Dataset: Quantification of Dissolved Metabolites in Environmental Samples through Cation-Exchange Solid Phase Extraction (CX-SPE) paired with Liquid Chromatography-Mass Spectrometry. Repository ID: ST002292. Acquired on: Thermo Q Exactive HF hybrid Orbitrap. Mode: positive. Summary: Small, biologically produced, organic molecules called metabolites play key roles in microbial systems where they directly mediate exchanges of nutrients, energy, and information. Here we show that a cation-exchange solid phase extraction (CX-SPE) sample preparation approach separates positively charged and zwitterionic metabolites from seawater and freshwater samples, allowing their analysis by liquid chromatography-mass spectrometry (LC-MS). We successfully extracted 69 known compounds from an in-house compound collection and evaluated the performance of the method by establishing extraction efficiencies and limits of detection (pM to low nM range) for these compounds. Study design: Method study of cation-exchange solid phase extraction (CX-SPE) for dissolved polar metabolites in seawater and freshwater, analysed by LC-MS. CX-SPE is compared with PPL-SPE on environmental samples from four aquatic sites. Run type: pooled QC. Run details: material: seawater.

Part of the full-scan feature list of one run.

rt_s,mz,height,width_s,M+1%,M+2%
446,108.081,2.1e4,5,-,-
446,82.066,1.8e4,7,-,-
446,475.144,4.6e4,19,-,-
446,474.646,3.9e4,7,-,-
446,166.087,3.1e4,22,-,-
446,216.096,2.8e4,6,-,-
446,430.021,2.3e4,11,-,-
446,466.991,2.2e4,13,-,-
447,133.032,6.7e4,9,-,-
447,658.250,3.2e4,7,-,-
447,464.993,3.0e4,125,-,-
447,170.100,2.2e4,10,-,-
447,216.124,1.9e4,6,-,-
448,84.081,7.9e4,17,-,-
448,153.077,3.4e4,31,-,-
448,220.133,2.5e4,11,-,-
448,156.102,2.3e4,17,-,-
448,118.069,2.1e4,24,-,-
449,128.082,8.6e4,64,-,-
449,329.280,4.1e4,35,-,-
449,171.085,3.4e4,8,-,-
449,275.104,3.3e4,12,-,-
449,189.020,3.1e4,26,-,-
449,252.026,2.1e4,8,-,-
449,312.145,1.9e4,14,-,-
450,105.045,1.2e5,9,-,-
450,87.094,1.0e5,13,-,-
450,579.689,5.4e4,21,-,-
450,188.140,4.6e4,17,-,-
450,368.601,3.9e4,27,-,-
450,453.191,3.3e4,38,-,-
450,284.161,2.7e4,11,-,-
450,447.692,2.6e4,41,-,-
451,214.127,8.8e4,182,-,-
451,120.081,3.7e4,20,-,-
451,170.118,3.0e4,8,-,-
451,164.092,2.3e4,15,-,-
451,294.952,2.2e4,27,-,-
452,232.062,7.3e4,93,-,-
452,657.256,5.1e4,32,-,-
452,152.071,4.6e4,49,-,-
452,524.217,4.4e4,33,-,-
452,126.078,3.6e4,40,-,-
452,268.155,2.3e4,6,-,-
453,190.050,9.5e4,27,-,-
453,202.993,3.9e4,16,-,-
453,331.202,3.0e4,10,-,-
453,105.074,2.8e4,12,-,-
453,463.137,2.6e4,13,-,-
453,215.036,2.4e4,9,-,-
454,489.046,6.2e4,18,-,-
454,96.058,3.3e4,118,-,-
454,352.047,3.0e4,28,-,-
454,180.160,2.9e4,9,-,-
454,232.137,2.8e4,4,-,-
454,196.097,2.8e4,15,-,-
454,185.165,2.4e4,15,-,-
454,156.081,1.8e4,12,-,-
455,115.948,1.2e5,14,-,-
455,104.969,6.9e4,12,-,-
455,181.138,4.3e4,14,-,-
455,169.097,3.7e4,13,-,-
455,332.139,3.3e4,5,-,-
455,106.948,3.0e4,16,-,-
455,97.065,2.7e4,38,-,-
455,136.019,2.6e4,7,-,-
455,117.066,2.3e4,4,-,-
456,181.647,9.3e4,15,-,-
456,396.169,5.9e4,49,-,-
456,346.010,2.9e4,27,-,-
456,102.067,2.5e4,11,-,-
456,121.029,2.4e4,8,-,-
457,615.263,1.0e5,135,36,-
457,237.058,1.0e5,14,-,-
457,180.380,9.9e4,15,-,-
457,249.124,5.6e4,95,-,-
457,185.129,3.1e4,29,-,-
457,235.913,2.7e4,35,-,-
457,399.347,2.6e4,12,-,-
457,167.082,2.4e4,14,-,-
457,115.051,2.4e4,7,-,-
457,145.995,2.0e4,7,-,-
458,445.667,7.6e4,65,-,-
458,290.269,7.2e4,486,-,-
458,425.179,5.8e4,91,-,-
458,136.994,5.3e4,16,-,-
458,111.045,4.7e4,23,-,-
458,90.917,4.6e4,17,-,-
458,252.138,3.7e4,23,-,-
458,250.942,3.5e4,38,-,-
458,158.081,3.0e4,147,-,-
458,170.100,2.7e4,7,-,-
458,137.107,2.6e4,12,-,-
458,132.056,2.5e4,5,-,-
459,385.197,5.1e4,117,-,-
459,163.001,4.5e4,13,-,-
459,227.567,4.4e4,27,-,-
459,406.204,3.5e4,39,-,-
459,401.248,3.3e4,26,-,-
459,298.177,3.2e4,57,-,-
459,137.071,3.1e4,19,-,-
459,103.956,2.7e4,47,-,-
459,98.061,2.7e4,7,-,-
459,85.040,2.6e4,9,-,-
459,314.043,2.5e4,8,-,-
459,134.071,2.1e4,7,-,-
460,100.937,1.1e5,16,-,-
460,550.710,6.9e4,16,73,-
460,579.278,4.7e4,116,-,-
460,504.124,4.6e4,41,-,-
460,135.011,3.9e4,16,-,-
460,91.095,3.9e4,133,-,-
460,279.160,3.8e4,31,-,-
460,317.171,3.2e4,154,-,-
460,123.081,3.1e4,39,-,-
460,474.647,3.0e4,13,-,-
460,564.259,3.0e4,29,-,-
460,180.832,2.9e4,13,-,-
460,168.063,2.8e4,7,-,-
460,156.991,2.8e4,13,-,-
460,109.102,2.8e4,11,-,-
460,268.155,2.2e4,10,-,-
460,93.035,2.1e4,10,-,-
460,613.247,8.1e4,108,-,-
460,140.986,7.6e4,371,-,-
460,150.965,6.2e4,16,-,-
460,146.081,6.0e4,19,-,-
460,722.511,6.0e4,7,-,-
460,352.172,4.9e4,26,-,-
460,222.113,4.2e4,19,-,-
460,580.687,3.3e4,15,-,-
460,371.093,3.1e4,61,-,-
460,315.218,2.9e4,19,-,-
460,492.238,2.9e4,23,-,-
460,108.081,2.7e4,17,-,-
460,88.051,2.3e4,6,-,-
460,164.107,2.1e4,22,-,-
461,294.033,5.0e4,81,-,-
461,439.211,4.4e4,137,-,-
461,62.073,3.9e4,12,-,-
461,120.093,3.2e4,14,-,-
461,411.261,3.2e4,128,-,-
461,280.122,2.9e4,21,-,-
461,175.098,2.4e4,8,-,-
461,158.097,1.9e4,11,-,-
462,421.201,9.9e4,135,-,-
462,128.071,8.8e4,21,-,-
462,505.121,5.1e4,81,-,-
462,135.055,3.6e4,13,-,-
462,341.104,3.0e4,19,-,-
462,477.226,2.6e4,7,-,-
462,173.092,2.5e4,22,-,-
462,466.991,2.0e4,7,-,-
462,88.022,2.0e4,12,-,-
463,314.018,3.5e4,17,-,-
463,158.118,3.0e4,98,-,-
463,302.306,2.7e4,81,-,-
463,157.134,2.6e4,76,-,-
463,120.081,2.5e4,6,-,-
464,105.045,1.2e5,8,-,-
464,358.163,4.5e4,45,-,-
464,382.201,3.2e4,70,-,-
464,391.190,3.2e4,46,-,-
464,614.250,2.9e4,19,-,-
464,561.083,2.7e4,4,-,-
465,275.104,2.5e4,18,-,-
466,119.084,8.5e4,16,-,-
466,229.118,8.3e4,120,-,-
466,85.029,6.0e4,14,-,-
466,462.143,3.4e4,51,-,-
466,128.107,3.2e4,34,-,-
466,235.108,2.8e4,45,-,-
466,403.235,2.6e4,27,-,-
467,141.066,1.0e5,15,-,-
467,140.034,9.5e4,14,-,-
467,80.949,5.5e4,79,-,-
467,109.040,3.5e4,15,-,-
467,227.139,3.4e4,31,-,-
467,240.123,3.0e4,8,-,-
467,250.942,2.7e4,46,-,-
467,112.040,2.6e4,12,-,-
467,181.150,2.4e4,6,-,-
467,153.103,2.0e4,12,-,-
468,144.081,2.3e4,14,-,-
468,294.134,2.2e4,13,-,-
469,294.119,8.4e4,34,-,-
469,331.202,2.8e4,12,-,-
469,142.123,2.6e4,68,-,-
469,294.952,2.3e4,12,-,-
469,98.061,2.0e4,8,-,-
469,170.093,1.8e4,7,-,-
470,127.051,6.7e4,15,-,-
470,251.223,3.3e4,37,-,-
470,153.074,2.7e4,57,-,-
470,527.189,2.0e4,11,-,-
471,316.101,7.0e4,28,-,-
471,166.059,3.5e4,12,-,-
471,216.096,2.9e4,8,-,-
471,315.301,2.6e4,24,-,-
471,284.197,2.2e4,9,-,-
471,407.050,2.2e4,10,-,-
471,117.103,2.0e4,19,-,-
472,276.108,1.2e5,33,-,-
472,429.279,2.6e4,28,-,-
472,184.170,1.8e4,16,-,-
472,149.060,1.8e4,12,-,-
473,144.077,5.9e4,25,-,-
473,284.161,2.5e4,27,-,-
473,107.071,2.3e4,111,-,-
473,460.271,1.9e4,9,-,-
473,82.049,1.9e4,19,-,-
473,161.096,1.8e4,10,-,-
474,146.060,2.8e4,13,-,-
474,137.071,2.0e4,8,-,-
474,147.055,2.0e4,18,-,-
475,105.045,1.0e5,6,-,-
475,641.146,5.9e4,11,-,-
475,431.287,4.0e4,10,-,-
475,90.056,2.3e4,12,-,-
475,185.067,2.2e4,12,-,-
475,215.035,2.2e4,23,-,-
475,155.082,2.2e4,19,-,-
475,109.102,2.0e4,18,-,-
475,180.109,2.0e4,29,-,-
475,397.399,1.9e4,16,-,-
475,156.991,1.8e4,13,-,-
476,291.113,1.1e5,10,-,-
476,218.970,9.3e4,10,-,-
476,430.058,7.4e4,12,-,-
476,543.156,3.9e4,14,-,-
476,373.234,3.7e4,11,-,-
476,315.158,2.4e4,29,-,-
476,174.113,2.3e4,53,-,-
476,168.066,2.3e4,35,-,-
476,173.071,2.2e4,43,-,-
476,222.113,2.0e4,6,-,-
477,93.035,2.5e4,9,-,-
477,68.050,2.2e4,8,-,-
477,153.077,2.1e4,8,-,-
477,268.155,1.8e4,10,-,-
477,166.108,1.1e5,15,-,-
477,133.072,5.2e4,12,-,-
477,437.612,2.6e4,12,-,-
477,170.101,2.0e4,16,-,-
477,122.060,1.8e4,4,-,-
477,198.149,1.8e4,17,-,-
477,118.069,1.7e4,6,-,-
478,229.199,2.1e4,9,-,-
478,212.257,2.0e4,6,-,-
480,152.071,2.0e4,23,-,-
481,105.045,1.0e5,14,-,-
481,167.093,2.3e4,39,-,-
481,226.108,2.1e4,17,-,-
481,113.060,1.9e4,10,-,-
482,266.124,9.2e4,17,-,-
482,502.159,4.0e4,15,-,-
482,141.034,3.1e4,15,-,-
482,456.157,3.1e4,34,-,-
482,126.055,2.6e4,66,-,-
482,185.129,2.4e4,20,-,-
482,224.100,2.3e4,17,-,-
482,202.108,1.7e4,20,-,-
483,269.088,1.3e5,15,-,-
483,327.142,1.1e5,14,-,-
483,128.107,2.5e4,14,-,-
483,167.155,2.4e4,106,-,-
483,237.077,2.3e4,44,-,-
483,314.146,2.1e4,9,-,-
483,218.936,2.0e4,10,-,-
483,184.108,1.9e4,43,-,-
483,185.165,1.9e4,11,-,-
483,208.097,1.9e4,13,-,-
483,100.040,1.8e4,10,-,-
483,93.138,1.7e4,7,-,-
483,239.065,1.7e4,9,-,-
484,100.051,2.8e4,16,-,-
484,121.029,2.5e4,21,-,-
484,427.155,2.2e4,8,-,-
484,102.056,2.0e4,32,-,-
484,407.051,2.0e4,19,-,-
484,243.134,1.9e4,13,-,-
485,485.136,2.1e4,7,-,-
486,251.055,6.7e4,75,-,-
486,139.143,4.9e4,12,-,-
486,138.049,3.9e4,10,-,-
486,137.108,2.3e4,52,-,-
486,262.144,2.0e4,26,-,-
486,170.129,1.8e4,7,-,-
486,179.064,1.8e4,9,-,-
486,138.137,1.7e4,5,-,-
487,307.044,5.0e4,11,-,-
487,272.152,2.7e4,30,-,-
487,153.066,2.7e4,34,-,-
487,463.137,2.5e4,43,-,-
487,178.987,2.2e4,44,-,-
487,134.072,2.2e4,27,-,-
487,217.107,2.1e4,12,-,-
487,406.057,1.8e4,14,-,-
487,111.081,1.8e4,9,-,-
487,326.160,1.7e4,10,-,-
488,474.145,7.8e4,32,-,-
488,163.050,3.9e4,13,-,-
488,137.071,2.1e4,9,-,-
488,164.046,2.1e4,11,-,-
488,658.251,2.0e4,24,-,-
489,174.124,2.6e4,18,-,-
489,430.022,1.8e4,16,-,-
489,220.134,1.8e4,6,-,-
489,68.050,1.7e4,5,-,-
489,506.207,1.7e4,12,-,-
490,331.202,2.3e4,12,-,-
490,188.129,2.0e4,14,-,-
490,164.107,1.9e4,17,-,-
490,76.076,1.8e4,17,-,-
491,256.059,7.5e4,90,-,-
491,186.222,2.4e4,55,-,-
491,140.071,1.9e4,8,-,-
491,179.118,1.7e4,10,-,-
491,135.044,1.6e4,13,-,-
492,714.212,2.4e4,9,-,-
492,580.688,2.3e4,29,-,-
492,163.087,2.3e4,28,-,-
492,354.994,1.8e4,8,-,-
492,422.203,1.8e4,23,-,-
493,474.647,2.4e4,23,-,-
493,121.076,2.1e4,15,-,-
494,177.033,9.3e4,11,-,-
494,170.093,2.5e4,12,-,-
494,169.097,2.5e4,33,-,-
494,678.997,1.7e4,10,-,-
495,160.108,5.8e4,15,-,-
495,153.102,1.8e4,10,-,-
495,155.082,1.8e4,6,-,-
495,175.098,1.7e4,12,-,-
495,126.086,1.7e4,8,-,-
496,105.045,1.1e5,4,-,-
496,368.601,4.6e4,4,-,-
496,196.109,4.5e4,15,-,-
496,355.935,3.2e4,91,-,-
496,189.020,2.8e4,46,-,-
496,227.567,1.9e4,18,-,-
496,153.077,1.7e4,8,-,-
497,144.928,3.2e4,66,-,-
497,429.199,2.6e4,19,-,-
497,235.913,2.5e4,24,-,-
497,506.206,1.9e4,5,-,-
497,198.149,1.8e4,32,-,-
497,102.067,1.7e4,12,-,-
498,512.505,1.7e4,6,-,-
499,412.390,1.3e5,3,-,-
499,379.172,4.1e4,64,-,-
499,154.098,2.9e4,39,-,-
499,68.050,2.2e4,36,-,-
499,429.279,2.2e4,9,-,-
499,275.104,2.0e4,9,-,-
500,112.062,3.9e4,23,-,-
500,232.138,2.9e4,117,-,-
500,369.102,2.8e4,6,-,-
500,352.047,2.7e4,34,-,-
500,126.970,2.2e4,37,-,-
500,105.034,1.6e4,7,-,-
501,128.071,1.8e4,7,-,-
502,331.202,2.3e4,11,-,-
502,401.249,2.1e4,8,-,-
502,315.158,1.9e4,8,-,-
502,243.134,1.8e4,19,-,-
503,105.045,9.7e4,9,-,-
503,313.144,2.2e4,28,-,-
503,140.071,1.7e4,8,-,-
503,188.129,1.7e4,13,-,-
504,467.148,7.3e4,75,-,-
504,448.165,3.3e4,16,-,-
504,112.040,3.0e4,26,-,-
504,136.076,2.4e4,58,-,-
504,183.186,2.4e4,31,-,-
504,147.056,2.1e4,20,-,-
504,92.071,2.1e4,33,-,-
504,82.946,2.1e4,25,-,-
504,114.067,1.8e4,10,-,-
504,140.048,1.7e4,7,-,-
504,140.057,1.7e4,20,-,-
504,158.097,1.7e4,7,-,-
505,179.035,1.3e5,88,-,-
505,292.036,1.2e5,87,-,-
505,93.045,8.2e4,23,-,-
505,252.049,7.5e4,85,-,-
505,178.108,6.4e4,17,-,-
505,181.034,5.8e4,45,-,-
505,244.134,2.2e4,14,-,-
505,399.347,2.2e4,46,-,-
505,278.903,2.1e4,24,-,-
505,498.148,2.0e4,6,-,-
505,403.234,2.0e4,54,-,-
505,154.087,1.9e4,6,-,-
505,111.081,1.9e4,7,-,-
505,280.121,1.9e4,11,-,-
505,157.061,1.7e4,9,-,-
505,184.170,1.7e4,9,-,-
506,141.066,5.4e4,16,-,-
507,140.959,2.2e4,38,-,-
